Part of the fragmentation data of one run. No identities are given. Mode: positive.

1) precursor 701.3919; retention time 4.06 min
strong (>30%): 701.391
weak (<5%): 133.086

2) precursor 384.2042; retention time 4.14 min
strong (>30%): 384.204
medium (5-30%): 381.695 177.112 233.067 145.021 133.084

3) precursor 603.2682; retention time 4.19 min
strong (>30%): 415.163 245.069 227.059 263.080
medium (5-30%): 416.166 417.168 246.073 228.061 264.082
weak (<5%): 209.048 433.173

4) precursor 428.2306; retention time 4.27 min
strong (>30%): 428.230
medium (5-30%): 177.109 144.074
weak (<5%): 426.725 133.086 426.224 425.717 166.084 277.097 174.069 425.217 403.196 262.125 375.195

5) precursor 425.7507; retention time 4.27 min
strong (>30%): 133.087 144.077 403.206 177.114 233.069 174.070 166.091 189.041 207.054
medium (5-30%): 240.109 221.142 321.118 178.114 196.089

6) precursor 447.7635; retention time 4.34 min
strong (>30%): 133.086 177.111 144.076 277.094 189.044 233.071
medium (5-30%): 188.101 425.223 306.144 178.115 251.078 240.110 375.201 155.099

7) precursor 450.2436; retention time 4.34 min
strong (>30%): 450.243
medium (5-30%): 133.086
weak (<5%): 221.136 177.112 447.736 144.076 447.234 448.242 166.091 347.165 425.228 134.093 199.100 425.722

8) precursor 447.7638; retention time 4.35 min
strong (>30%): 133.085 221.147 144.076 177.112 233.069 321.123
medium (5-30%): 166.090 356.211 400.200 161.064 251.079

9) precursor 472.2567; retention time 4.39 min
strong (>30%): 472.257
weak (<5%): 469.250 177.111 469.746 133.087 144.076 166.088 221.138 134.092 251.082 331.164 189.046 218.102 284.140

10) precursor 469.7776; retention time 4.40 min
strong (>30%): 177.112 144.075 133.086 277.095 251.076
medium (5-30%): 447.239 240.110 233.070 365.155 463.251 218.097 145.019 134.091 188.102

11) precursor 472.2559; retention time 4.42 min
strong (>30%): 472.255
medium (5-30%): 469.749 133.086 469.247 166.092
weak (<5%): 233.067 277.092 470.739 189.040

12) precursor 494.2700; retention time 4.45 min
strong (>30%): 494.269
medium (5-30%): 133.086
weak (<5%): 177.111 491.765 491.263 166.091 144.078 492.260 221.138 189.045 492.758 469.743 277.094 233.069

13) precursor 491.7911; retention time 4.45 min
strong (>30%): 133.086 177.112 144.075 277.098
medium (5-30%): 166.090 218.096 196.086 469.250 188.102 221.138 321.118 189.046 233.073 287.144

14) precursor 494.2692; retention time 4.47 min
strong (>30%): 494.269
medium (5-30%): 133.084 491.262
weak (<5%): 177.111 277.100 218.103 491.760 155.100

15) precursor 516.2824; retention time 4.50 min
strong (>30%): 516.283
medium (5-30%): 133.086 177.113
weak (<5%): 144.078 513.773 513.272 166.090 514.276 221.139 218.097 134.088 251.078 188.102 243.121

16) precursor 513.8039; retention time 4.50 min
strong (>30%): 133.086 144.077 177.113 166.089 491.255 188.101 134.089 221.137
medium (5-30%): 491.768 189.041 287.144 251.081 277.092 178.115

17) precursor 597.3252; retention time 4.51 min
strong (>30%): 597.326
medium (5-30%): 594.308 595.319 594.822 481.248
weak (<5%): 437.228 537.279

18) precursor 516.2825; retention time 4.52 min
strong (>30%): 516.280
medium (5-30%): 133.086 177.112 102.069 124.081 513.768
weak (<5%): 146.095 513.267 178.116 514.277 166.091 144.073 168.104 393.216

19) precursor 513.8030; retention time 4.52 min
strong (>30%): 133.086 144.077 177.112 102.065
medium (5-30%): 175.094 491.256

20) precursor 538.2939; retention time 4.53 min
strong (>30%): 538.296
weak (<5%): 144.076 535.790 133.086 166.090 177.112 536.295 535.290 221.137 188.103 287.147 391.189 233.072 525.295

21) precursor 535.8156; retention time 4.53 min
strong (>30%): 133.085 177.112 144.076 166.090 221.136
medium (5-30%): 188.104 240.115 210.120 233.071 437.232 479.240 102.067 189.040 251.080

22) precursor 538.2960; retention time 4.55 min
strong (>30%): 538.295
weak (<5%): 535.787 177.112 133.086 144.077 166.090 535.289 536.297 419.229 347.168 218.097 393.214

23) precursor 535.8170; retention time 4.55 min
strong (>30%): 144.075 133.086 177.111 166.090 175.090 188.101 221.136
medium (5-30%): 218.098 306.145 233.069 178.114 210.113 251.085

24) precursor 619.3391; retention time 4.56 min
strong (>30%): 619.342
medium (5-30%): 617.339 133.086 481.262 616.338 616.839
weak (<5%): 393.208 437.230 525.294 581.308 569.304

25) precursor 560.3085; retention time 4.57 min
strong (>30%): 560.309
weak (<5%): 133.086 144.076 557.802 166.089 177.113 188.104 557.299 210.117 558.301 221.138 265.161 189.041 134.085

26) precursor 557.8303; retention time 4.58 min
strong (>30%): 133.086 177.113 144.077 166.091 188.102
medium (5-30%): 221.139 134.092 479.241 210.116 240.106 189.045 122.063 155.097 277.096

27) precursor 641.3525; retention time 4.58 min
strong (>30%): 641.352
medium (5-30%): 638.343 393.207 133.086
weak (<5%): 638.840 639.349 581.306 525.283 613.332 481.261 177.111 537.285 349.185 305.154

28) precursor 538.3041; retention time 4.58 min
strong (>30%): 133.087 102.067 177.113 535.781 166.089 155.104 535.269
medium (5-30%): 124.082 144.077

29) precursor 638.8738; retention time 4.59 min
strong (>30%): 133.086 569.312 437.241 525.283 625.336 613.334 581.310 361.179 175.097 481.257 482.264 526.295 582.315 449.240

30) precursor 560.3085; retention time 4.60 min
strong (>30%): 560.308
medium (5-30%): 133.086 177.113 144.075 557.804
weak (<5%): 557.298 166.090 558.806 131.068 419.225

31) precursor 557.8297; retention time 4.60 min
strong (>30%): 144.076 177.113 133.085 166.088 240.111
medium (5-30%): 221.137 196.089

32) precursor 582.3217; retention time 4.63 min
strong (>30%): 582.322
weak (<5%): 177.112 579.817 133.085 144.075 166.091 188.103 221.136 579.318 580.307 391.194 347.154

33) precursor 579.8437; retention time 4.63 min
strong (>30%): 133.086 177.114 144.078 188.102
medium (5-30%): 166.090 221.137 569.310 232.135 102.070 196.087 321.127 479.240

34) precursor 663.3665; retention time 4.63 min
strong (>30%): 663.366
medium (5-30%): 569.317 660.855
weak (<5%): 660.353 177.110 481.267 133.087 437.237 166.090 525.289 661.358 625.341 657.377 581.314

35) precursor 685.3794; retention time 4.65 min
strong (>30%): 685.378
medium (5-30%): 682.373 682.870 481.263
weak (<5%): 569.312 177.112 525.288 683.375 133.086 393.210 144.077 669.356 657.364 537.283

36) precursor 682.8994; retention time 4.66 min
strong (>30%): 133.087 525.286 569.312 613.338 437.234 481.258 449.237 177.112 349.185 166.089 669.365
medium (5-30%): 658.365 625.332 305.155

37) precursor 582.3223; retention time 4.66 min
strong (>30%): 582.321
medium (5-30%): 133.087 177.112 580.309 102.067 155.100 146.093 175.099 188.101

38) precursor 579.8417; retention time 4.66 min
strong (>30%): 133.086 177.111 144.076 166.087
medium (5-30%): 155.099 102.068

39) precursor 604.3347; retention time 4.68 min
strong (>30%): 604.335
medium (5-30%): 144.077 177.112
weak (<5%): 133.086 166.090 601.335 265.166 601.827 221.139

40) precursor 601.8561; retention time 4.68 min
strong (>30%): 133.086 177.112 144.078 188.100 166.092
medium (5-30%): 124.079 600.306 117.090

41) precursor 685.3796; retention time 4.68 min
strong (>30%): 685.380
medium (5-30%): 133.085 177.111 682.370
weak (<5%): 569.307 669.380 682.860 525.292 221.138 481.261 493.256 146.097 570.336 683.364

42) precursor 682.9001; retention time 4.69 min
strong (>30%): 133.086 177.112 613.335
medium (5-30%): 525.293 481.265 437.228 537.289 625.329 155.098 178.114 221.141 188.100

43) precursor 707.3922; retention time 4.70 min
strong (>30%): 707.392
medium (5-30%): 704.891 569.306
weak (<5%): 133.086 704.378 525.289 705.389 701.387 481.263 177.113 144.076 493.264 221.140 613.345

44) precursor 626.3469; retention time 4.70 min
strong (>30%): 626.347
medium (5-30%): 144.076 133.086 177.113
weak (<5%): 166.090 188.101 624.349 613.327 623.833 221.140 232.130 210.120

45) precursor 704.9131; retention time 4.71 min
strong (>30%): 133.086 177.112 481.261 657.357 613.336 144.077 569.316 525.280
medium (5-30%): 437.234 669.362 581.315 614.345 449.234 526.292

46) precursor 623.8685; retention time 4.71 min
strong (>30%): 144.077 177.112 133.086 166.089 188.101 221.142
medium (5-30%): 232.124 240.107

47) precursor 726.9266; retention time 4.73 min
strong (>30%): 133.085 177.112 569.314 613.339 166.090 481.259 437.235 525.284 144.073 482.265 349.180 669.372 657.361
medium (5-30%): 393.202

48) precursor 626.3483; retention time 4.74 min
strong (>30%): 626.348
medium (5-30%): 133.084 177.113 144.077

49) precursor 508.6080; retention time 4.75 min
strong (>30%): 508.608 506.937
medium (5-30%): 506.601 233.069 481.262 493.263 133.086 405.209 482.266 437.231 144.076 189.042 406.215 177.111

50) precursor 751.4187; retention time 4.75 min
strong (>30%): 751.420
medium (5-30%): 133.085 613.338
weak (<5%): 748.406 569.316 525.290 748.915 177.112 625.340 749.416 493.256 481.261 437.233 614.338

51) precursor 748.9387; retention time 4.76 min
strong (>30%): 133.086 177.111 613.340 481.262 569.316
medium (5-30%): 657.360 669.366 625.340 701.392 393.210 437.234 221.136 144.077 305.158

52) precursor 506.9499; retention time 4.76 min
strong (>30%): 481.263 133.086 405.210 144.078 437.234 449.238 233.072 493.260 177.115 277.095 221.138 189.043 438.244 305.158

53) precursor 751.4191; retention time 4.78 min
strong (>30%): 751.417
medium (5-30%): 133.086 748.417 102.067 177.111 525.281 144.073
weak (<5%): 569.317 349.181 481.255 613.335 221.140 701.376 748.918

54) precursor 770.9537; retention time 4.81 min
strong (>30%): 133.086 177.112 657.369 221.137 569.314 525.286 669.364
medium (5-30%): 144.075 166.091 613.336 124.080 145.089 349.180 481.267

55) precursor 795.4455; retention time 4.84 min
strong (>30%): 795.445
medium (5-30%): 133.087 177.112 525.286 657.360 701.383 221.139 792.430 792.937
weak (<5%): 613.336 437.240 493.249

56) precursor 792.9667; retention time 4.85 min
strong (>30%): 133.086 177.112 569.316
medium (5-30%): 613.341 221.136 437.238 657.362 525.285 309.189 145.088 188.102 745.426

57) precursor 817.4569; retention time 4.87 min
strong (>30%): 817.456
medium (5-30%): 133.086 177.112 525.293 657.369 701.378 613.341 569.319 481.262
weak (<5%): 746.427 814.957

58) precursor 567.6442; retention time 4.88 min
strong (>30%): 567.645
medium (5-30%): 565.304 565.973 565.635 133.087 481.260 537.285 177.112 437.238 144.078 493.259 525.286 277.095 233.067

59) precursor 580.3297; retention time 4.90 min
strong (>30%): 133.085 569.310 177.111 525.290 144.077 481.263 537.294 493.260
medium (5-30%): 570.315 565.304 221.135 393.205 365.152 277.095

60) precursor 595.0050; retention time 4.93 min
strong (>30%): 133.085 177.114 569.313 525.288 581.318 481.262 144.077 196.083 437.234 188.102 166.090 537.287 349.185
medium (5-30%): 470.265

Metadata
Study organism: Homo sapiens
MS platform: maXis
Health: no asthma
Material: child mattress dust
Dataset: Mattress Dust
Tags: asthma
Accession: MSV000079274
